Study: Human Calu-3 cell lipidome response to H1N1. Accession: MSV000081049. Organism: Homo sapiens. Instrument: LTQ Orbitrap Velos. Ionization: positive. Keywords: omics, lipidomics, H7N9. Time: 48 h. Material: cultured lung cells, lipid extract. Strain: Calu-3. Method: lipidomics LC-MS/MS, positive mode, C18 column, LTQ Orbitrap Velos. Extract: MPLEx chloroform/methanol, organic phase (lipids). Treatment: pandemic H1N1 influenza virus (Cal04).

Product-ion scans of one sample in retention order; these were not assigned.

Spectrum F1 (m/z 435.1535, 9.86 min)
208.9468	2
210.9085	13
216.9922	5
228.9435	5
244.9897	2
247.1525	2
279.3372	2
280.1219	3
281.1449	4
315.2344	2
320.8539	51
322.2753	7
322.8998	100
323.8546	2
324.8687	37
374.8205	4
377.2214	23
378.0726	4
379.1308	24
379.9319	3
390.1481	12
398.9357	5
403.0877	66
417.1406	5
417.9788	5
423.7114	4

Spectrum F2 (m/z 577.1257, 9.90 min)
184.1875	6
193.0556	8
219.2399	7
265.2949	19
287.8095	7
295.1421	6
326.1647	6
341.2092	19
369.1823	5
383.1671	20
385.2661	8
386.3763	6
405.1414	6
443.1621	18
444.9969	7
447.5041	6
455.1837	9
464.1008	9
483.4967	9
486.3097	5
492.0584	9
493.2997	10
495.2209	5
500.5137	5
516.0704	6
517.2159	22
519.5842	16
521.1257	7
533.3569	30
534.2152	13
541.1292	15
542.3940	16
549.7245	6
559.2062	100
560.1863	79
561.0134	13

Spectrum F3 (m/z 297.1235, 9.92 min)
105.0865	8
109.1259	2
137.1032	2
161.0940	2
193.0751	8
209.2171	2
219.0413	12
221.1330	5
237.2280	2
238.1990	3
239.1896	6
251.2910	5
261.2020	5
269.0540	3
279.1512	100
280.1115	6
281.0784	3

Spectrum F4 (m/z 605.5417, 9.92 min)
91.0963	1
93.0685	5
95.0842	44
97.0999	21
99.0799	1
103.0371	1
107.0841	6
109.0996	30
111.1152	15
116.0605	1
121.0994	16
123.1151	16
125.1307	2
135.1148	19
137.1305	8
139.1096	1
149.1303	10
151.1458	6
153.1245	2
163.1462	2
165.1613	3
177.1618	2
188.0309	1
193.1928	2
247.2379	9
249.2538	3
265.2484	22
267.2641	8
278.0926	1
301.2640	1
353.8326	1
416.9923	1
458.4156	1
545.0633	1
566.8961	1
605.5407	100

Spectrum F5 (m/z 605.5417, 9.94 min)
135.0519	8
235.2594	8
265.2876	66
267.2478	33
291.9410	8
309.2694	9
321.3214	14
330.2033	8
344.2634	7
361.2149	8
400.1323	9
415.3030	9
473.3701	11
486.4571	12
491.9075	8
494.3995	12
511.4343	8
520.1050	19
520.9991	13
526.0134	11
529.6830	11
531.6164	11
533.1839	8
534.4621	12
545.1950	23
546.0188	17
561.0083	11
564.1944	12
569.3251	12
570.3639	14
575.7321	14
578.0066	11
584.5659	9
587.2920	66
588.4124	100
597.1430	36

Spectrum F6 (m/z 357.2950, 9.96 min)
91.0531	7
105.0320	42
105.0678	2
109.0991	2
115.0373	18
215.1766	3
221.1511	3
227.9217	26
235.1656	2
237.9173	6
247.1647	4
265.9378	2
267.9634	30
276.8123	4
279.9566	3
287.0042	4
293.1268	3
298.8417	3
311.1382	2
316.8532	100
317.8539	5
321.1260	2
326.8483	23
327.8464	2

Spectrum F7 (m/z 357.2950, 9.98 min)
105.0312	4
113.1157	13
115.0808	25
133.1170	16
175.1133	3
185.1564	3
195.0317	2
206.1548	2
213.2302	2
217.1387	3
221.1439	7
227.1630	20
235.1227	9
237.1339	7
243.2508	4
245.0964	100
261.1285	6
263.1823	2
283.2442	4
289.1035	3
293.2726	3
297.0772	7
299.1058	7
301.0971	6
311.1653	6
313.1289	7
320.0781	2
321.2852	3
322.1836	4
339.1342	90
340.1911	6
340.9971	35

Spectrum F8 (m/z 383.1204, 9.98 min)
105.0321	3
109.0999	6
109.9830	2
194.0348	2
217.8170	3
247.0689	100
263.0636	6
264.9810	3
294.9480	3
316.8518	4
318.8522	8
327.0754	4
342.8451	3

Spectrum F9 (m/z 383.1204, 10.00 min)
247.0041	100
261.0608	41
263.0458	7
323.0071	5
347.0440	3
365.1889	18
366.2197	4

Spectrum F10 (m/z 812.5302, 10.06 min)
207.8651	88
454.1867	9
528.3210	5
605.5991	75
627.6013	60
645.6501	3
714.5908	45
725.6068	100
745.7214	3
746.7642	2
752.4138	2
776.4214	3
794.3842	5
795.1539	3

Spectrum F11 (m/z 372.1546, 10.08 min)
91.0530	7
105.0321	100
106.0350	10
111.0421	22
112.0460	9
116.9663	14
128.9520	8
128.9782	6
129.0527	8
140.9886	11
191.0826	9
195.0329	40
196.0362	39
196.9704	7
205.0979	68
230.9621	6
234.0962	9
243.1997	6
245.9564	13
246.9558	14
268.2591	7
269.2632	19
283.2592	46
286.0032	8
288.1325	12
316.1272	7
344.0189	7

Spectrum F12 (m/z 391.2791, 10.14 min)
85.0613	3
113.0677	22
148.9706	72
149.9377	34
167.0895	19
168.0401	6
194.1411	4
207.0862	3
225.0903	3
234.1883	2
260.9970	14
262.1158	28
279.1716	33
280.1216	100
283.1899	3
306.7190	3
310.1597	4
313.1938	4
314.2253	7
315.2328	3
327.3090	3
329.2172	7
330.0075	5
332.1462	10
333.0298	11
334.2254	4
335.1566	4
336.1442	3
337.0803	23
347.9612	4
350.7072	4
356.3608	9
357.2550	10
374.2339	67
375.1429	35
383.7943	6

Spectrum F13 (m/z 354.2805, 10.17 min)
103.0293	100
175.0487	90
336.2988	8
337.2245	49

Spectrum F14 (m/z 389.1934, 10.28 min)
221.1012	13
222.0795	25
298.2186	10
326.1173	4
331.2427	3
332.1518	26
333.1270	100
333.7292	3
344.2289	4
371.1320	5
372.1747	2

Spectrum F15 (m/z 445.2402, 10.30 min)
102.0571	4
158.8932	4
225.2867	2
248.1799	4
271.1164	2
277.0962	5
287.1208	3
295.0992	4
326.3713	5
333.0227	3
337.2277	3
351.2681	3
353.2063	4
373.2852	4
384.3576	6
385.0115	7
386.9786	3
391.7302	6
399.2518	11
401.3852	2
405.2653	5
407.4637	9
413.0512	4
415.1802	7
427.0411	22
428.2906	13
429.1091	100
436.8988	18

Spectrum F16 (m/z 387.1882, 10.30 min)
175.0128	13
231.0746	8
275.0638	9
331.1258	100
387.1875	11

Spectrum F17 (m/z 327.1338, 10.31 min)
91.0531	6
98.9829	5
105.0322	100
129.0682	5
171.0416	4
205.0981	4
207.1138	8
249.0875	25
309.1233	2
327.1335	35

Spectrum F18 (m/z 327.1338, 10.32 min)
104.9714	100
129.1178	5
133.0873	3
174.9720	7
205.0703	40
207.0795	64
221.1214	4
223.1230	3
249.0919	33
250.9882	28
253.2408	6
267.0638	4
281.1869	2
309.2155	34

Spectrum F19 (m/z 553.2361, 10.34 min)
121.0874	2
249.1783	4
283.1983	5
309.0301	3
324.2188	2
342.3164	3
347.6631	3
381.4544	2
383.2143	7
409.1104	6
413.1421	5
425.2049	2
426.4847	4
435.3164	2
442.1619	3
446.1811	2
452.7896	3
455.3620	2
462.2879	5
465.1095	2
468.1000	7
473.2859	2
475.4690	7
477.5171	2
479.3039	6
485.9500	4
493.1920	17
495.2489	100
497.2462	10
508.9485	9
509.8821	11
517.2679	5
518.4662	4
535.4229	37
536.3718	25
544.4252	6

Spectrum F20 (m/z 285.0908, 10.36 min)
113.1309	5
124.9866	7
141.1138	5
157.0994	3
164.1888	4
167.1701	6
173.2195	7
179.1281	4
186.9372	3
199.1742	7
201.2224	10
211.2656	2
220.2025	3
222.0128	2
222.9613	6
225.2201	14
229.1221	35
231.1894	6
239.1838	27
241.0448	16
241.7932	5
242.9336	30
250.2862	2
251.2378	9
253.2378	4
257.2085	15
267.2276	100
268.0764	8

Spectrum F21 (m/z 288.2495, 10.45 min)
106.0848	100
177.0648	4
178.0682	11
227.1970	40
270.2385	5
288.2489	18

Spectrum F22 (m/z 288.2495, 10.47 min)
88.0654	17
106.0953	100
178.1588	3
227.1343	38
243.1286	2
270.2885	17
271.0448	8
288.2460	8

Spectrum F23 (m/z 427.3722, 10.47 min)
96.9582	3
101.0585	35
111.0425	100
129.0528	70
137.8759	3
147.0642	8
269.2063	16
305.1123	6
318.8519	4
326.1613	3
384.8170	3
409.2240	12

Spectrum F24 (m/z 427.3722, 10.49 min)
128.9366	12
269.1184	100
287.1233	24
305.1557	2
367.1504	2
409.2393	8
410.2624	4

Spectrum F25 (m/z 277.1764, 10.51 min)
165.0421	3
203.0888	12
219.1235	2
221.0974	100
231.1576	6
249.1346	5
259.1352	15
260.1045	3

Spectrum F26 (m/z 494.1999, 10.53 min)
225.2120	2
270.2702	2
320.2191	2
343.1132	3
348.9976	3
353.2869	12
362.0687	3
375.1060	2
376.7540	2
407.8595	3
409.7036	2
420.1562	2
422.0180	2
433.8136	7
436.1044	3
439.0882	3
448.1183	4
449.2484	9
450.0472	3
451.1219	6
458.0213	5
475.6743	3
476.4232	28
477.1848	100
478.0608	4
485.5391	5
488.4731	2

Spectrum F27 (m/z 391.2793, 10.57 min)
71.0905	5
113.0393	29
148.9343	87
167.0506	19
260.9415	27
279.1055	100
373.1764	17

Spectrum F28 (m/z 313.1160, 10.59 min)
91.0530	1
105.0320	4
129.0680	2
147.0785	1
175.0128	32
191.0822	1
193.0980	7
227.0432	21
231.0744	2
257.0533	40
267.1124	2
283.1051	3
313.1154	100

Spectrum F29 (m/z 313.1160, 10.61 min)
83.0541	39
175.0139	29
183.0925	6
193.0227	8
205.1239	8
213.0450	2
215.2274	2
221.1677	2
227.1036	10
228.2047	8
235.1484	4
238.9713	3
257.0402	100
267.1400	6
271.2068	5
283.0540	4
295.2327	22
313.1199	6

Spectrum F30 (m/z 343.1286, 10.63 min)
105.0162	29
205.1138	2
207.0878	4
209.0748	15
219.0380	4
221.1185	23
222.0777	3
223.0561	100
225.1528	4
231.1195	10
240.2555	14
243.1007	7
249.1104	2
265.0457	3
283.1230	5
297.2147	6
311.1423	5
325.1984	40
326.1804	5
